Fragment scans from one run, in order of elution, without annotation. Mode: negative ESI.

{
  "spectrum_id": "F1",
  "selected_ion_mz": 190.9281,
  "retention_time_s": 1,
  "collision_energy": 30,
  "peaks": [[102.950, 100], [121.447, 71]]
}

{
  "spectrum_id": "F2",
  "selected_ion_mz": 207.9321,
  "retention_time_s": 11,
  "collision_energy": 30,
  "peaks": [[101.940, 100]]
}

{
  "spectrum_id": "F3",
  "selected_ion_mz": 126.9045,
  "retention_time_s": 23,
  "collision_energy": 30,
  "peaks": [[126.904, 100]]
}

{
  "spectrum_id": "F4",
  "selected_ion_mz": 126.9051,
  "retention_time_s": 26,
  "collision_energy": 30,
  "peaks": [[126.906, 100]]
}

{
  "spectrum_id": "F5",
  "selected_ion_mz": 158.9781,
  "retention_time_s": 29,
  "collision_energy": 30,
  "peaks": [[124.942, 100]]
}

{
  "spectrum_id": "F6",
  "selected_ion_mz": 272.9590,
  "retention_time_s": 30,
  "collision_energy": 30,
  "peaks": [[114.988, 100], [130.984, 24], [188.974, 14]]
}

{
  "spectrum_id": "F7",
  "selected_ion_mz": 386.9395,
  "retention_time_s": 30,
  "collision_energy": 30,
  "peaks": [[114.988, 75], [158.978, 100]]
}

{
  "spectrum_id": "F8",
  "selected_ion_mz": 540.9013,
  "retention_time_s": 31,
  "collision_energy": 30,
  "peaks": [[114.987, 33], [158.978, 100], [244.965, 22]]
}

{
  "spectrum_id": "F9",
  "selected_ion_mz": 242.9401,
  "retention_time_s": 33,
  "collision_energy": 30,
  "peaks": [[114.989, 100], [130.984, 16]]
}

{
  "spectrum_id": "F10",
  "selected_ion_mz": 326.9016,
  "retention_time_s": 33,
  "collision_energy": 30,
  "peaks": [[114.988, 100], [115.112, 3], [130.982, 7], [158.978, 19]]
}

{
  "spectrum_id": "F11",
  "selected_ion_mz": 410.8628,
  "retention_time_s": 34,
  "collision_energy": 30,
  "peaks": [[114.989, 53], [148.948, 3], [158.978, 100]]
}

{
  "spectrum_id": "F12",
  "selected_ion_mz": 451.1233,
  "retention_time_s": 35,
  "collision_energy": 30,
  "peaks": [[104.755, 100]]
}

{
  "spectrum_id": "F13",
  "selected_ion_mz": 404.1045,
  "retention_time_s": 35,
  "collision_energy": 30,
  "peaks": [[183.886, 100], [217.834, 69], [291.751, 89], [385.472, 66]]
}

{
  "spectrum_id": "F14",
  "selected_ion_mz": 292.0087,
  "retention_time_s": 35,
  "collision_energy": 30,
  "peaks": [[111.043, 9], [127.039, 9], [191.056, 100]]
}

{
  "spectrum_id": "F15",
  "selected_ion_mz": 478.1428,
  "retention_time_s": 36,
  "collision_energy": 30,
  "peaks": [[135.921, 100]]
}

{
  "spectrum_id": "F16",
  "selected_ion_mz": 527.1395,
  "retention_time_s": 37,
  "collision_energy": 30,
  "peaks": [[110.985, 23], [152.996, 5], [185.022, 100], [185.093, 2]]
}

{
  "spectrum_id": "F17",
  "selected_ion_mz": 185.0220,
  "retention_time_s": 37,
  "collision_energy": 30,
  "peaks": [[110.985, 100]]
}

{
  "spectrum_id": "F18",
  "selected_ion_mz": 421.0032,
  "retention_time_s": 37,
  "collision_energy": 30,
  "peaks": [[111.008, 100], [127.038, 5], [129.019, 15], [130.997, 5], [173.008, 15], [191.019, 47], [191.056, 96]]
}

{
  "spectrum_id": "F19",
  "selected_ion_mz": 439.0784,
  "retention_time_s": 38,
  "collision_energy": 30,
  "peaks": [[133.015, 100]]
}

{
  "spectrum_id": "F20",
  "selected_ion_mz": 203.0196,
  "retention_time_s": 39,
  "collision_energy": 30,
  "peaks": [[200.766, 100]]
}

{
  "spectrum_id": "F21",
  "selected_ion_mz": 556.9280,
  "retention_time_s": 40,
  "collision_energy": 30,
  "peaks": [[111.009, 46], [191.019, 100], [228.972, 12], [229.114, 7], [236.981, 4], [338.671, 3]]
}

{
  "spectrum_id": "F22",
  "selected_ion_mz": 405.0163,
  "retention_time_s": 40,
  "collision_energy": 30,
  "peaks": [[111.009, 33], [125.008, 100], [167.020, 32], [169.000, 69], [196.993, 41]]
}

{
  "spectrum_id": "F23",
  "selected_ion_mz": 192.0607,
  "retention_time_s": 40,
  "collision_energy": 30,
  "peaks": [[112.012, 100]]
}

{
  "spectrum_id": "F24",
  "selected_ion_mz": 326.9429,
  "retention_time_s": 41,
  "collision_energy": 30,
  "peaks": [[111.008, 100], [191.057, 13]]
}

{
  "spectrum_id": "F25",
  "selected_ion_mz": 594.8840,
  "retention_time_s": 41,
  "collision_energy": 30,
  "peaks": [[111.008, 27], [191.020, 100], [392.900, 15]]
}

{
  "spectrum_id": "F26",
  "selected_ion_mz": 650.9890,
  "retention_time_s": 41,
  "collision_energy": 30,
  "peaks": [[111.008, 12], [191.019, 100], [458.962, 12]]
}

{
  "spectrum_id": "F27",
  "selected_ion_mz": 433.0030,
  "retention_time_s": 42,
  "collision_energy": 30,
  "peaks": [[111.009, 100], [191.020, 30], [203.020, 23]]
}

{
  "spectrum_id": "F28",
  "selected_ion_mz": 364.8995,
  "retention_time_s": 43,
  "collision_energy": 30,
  "peaks": [[111.008, 100], [170.196, 19], [199.195, 15], [216.092, 22]]
}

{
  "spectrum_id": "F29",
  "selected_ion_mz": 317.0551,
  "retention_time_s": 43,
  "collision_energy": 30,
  "peaks": [[122.974, 23], [125.024, 17], [148.991, 38], [152.985, 32], [164.986, 100], [225.007, 87], [317.057, 77]]
}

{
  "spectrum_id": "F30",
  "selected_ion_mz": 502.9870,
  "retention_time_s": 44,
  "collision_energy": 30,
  "peaks": [[134.960, 14], [206.946, 100]]
}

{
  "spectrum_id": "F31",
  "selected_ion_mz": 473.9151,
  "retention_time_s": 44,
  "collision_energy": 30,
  "peaks": [[212.987, 100]]
}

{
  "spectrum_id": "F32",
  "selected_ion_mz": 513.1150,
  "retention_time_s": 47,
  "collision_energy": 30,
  "peaks": [[468.949, 100]]
}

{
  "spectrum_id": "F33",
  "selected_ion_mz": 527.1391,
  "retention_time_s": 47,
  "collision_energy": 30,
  "peaks": [[110.986, 22], [185.023, 100]]
}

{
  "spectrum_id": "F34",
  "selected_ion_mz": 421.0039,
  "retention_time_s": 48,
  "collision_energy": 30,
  "peaks": [[111.008, 100], [155.002, 4], [173.010, 7], [191.019, 41]]
}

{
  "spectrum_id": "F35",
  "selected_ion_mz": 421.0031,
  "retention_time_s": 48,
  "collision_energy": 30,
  "peaks": [[111.009, 100], [129.018, 6], [191.019, 51], [191.056, 8]]
}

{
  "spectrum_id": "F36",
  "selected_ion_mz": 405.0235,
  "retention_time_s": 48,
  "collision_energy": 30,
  "peaks": [[111.008, 100], [125.009, 52], [167.020, 30], [169.000, 29], [191.019, 39], [196.995, 30]]
}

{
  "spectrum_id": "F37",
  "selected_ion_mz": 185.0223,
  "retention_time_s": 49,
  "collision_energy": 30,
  "peaks": [[110.985, 100]]
}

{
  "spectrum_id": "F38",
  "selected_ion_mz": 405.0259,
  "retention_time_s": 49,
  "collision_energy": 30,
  "peaks": [[111.008, 100], [125.010, 40], [168.998, 74], [191.018, 56], [191.054, 19], [196.995, 58], [229.058, 30]]
}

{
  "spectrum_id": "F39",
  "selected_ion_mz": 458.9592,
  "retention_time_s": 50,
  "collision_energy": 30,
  "peaks": [[111.008, 100]]
}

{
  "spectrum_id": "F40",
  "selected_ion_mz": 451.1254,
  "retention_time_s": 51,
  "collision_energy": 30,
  "peaks": [[103.222, 100]]
}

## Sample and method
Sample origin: Ipomoea batatas
MS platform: Shimadzu LCMS-9030
Study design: Leaf metabolite profiles of four sweet potato cultivars grown in a randomized block trial in South Africa were compared by untargeted LC-MS. The aim was to find biochemical differences between cultivars.
Preparation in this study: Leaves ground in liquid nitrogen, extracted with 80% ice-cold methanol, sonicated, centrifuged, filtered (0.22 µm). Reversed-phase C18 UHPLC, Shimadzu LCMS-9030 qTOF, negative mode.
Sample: method: reversed-phase C18, negative mode, Shimadzu LCMS-9030 qTOF; strain: Bellevue; material: leaves; extract: 80% methanol
Project: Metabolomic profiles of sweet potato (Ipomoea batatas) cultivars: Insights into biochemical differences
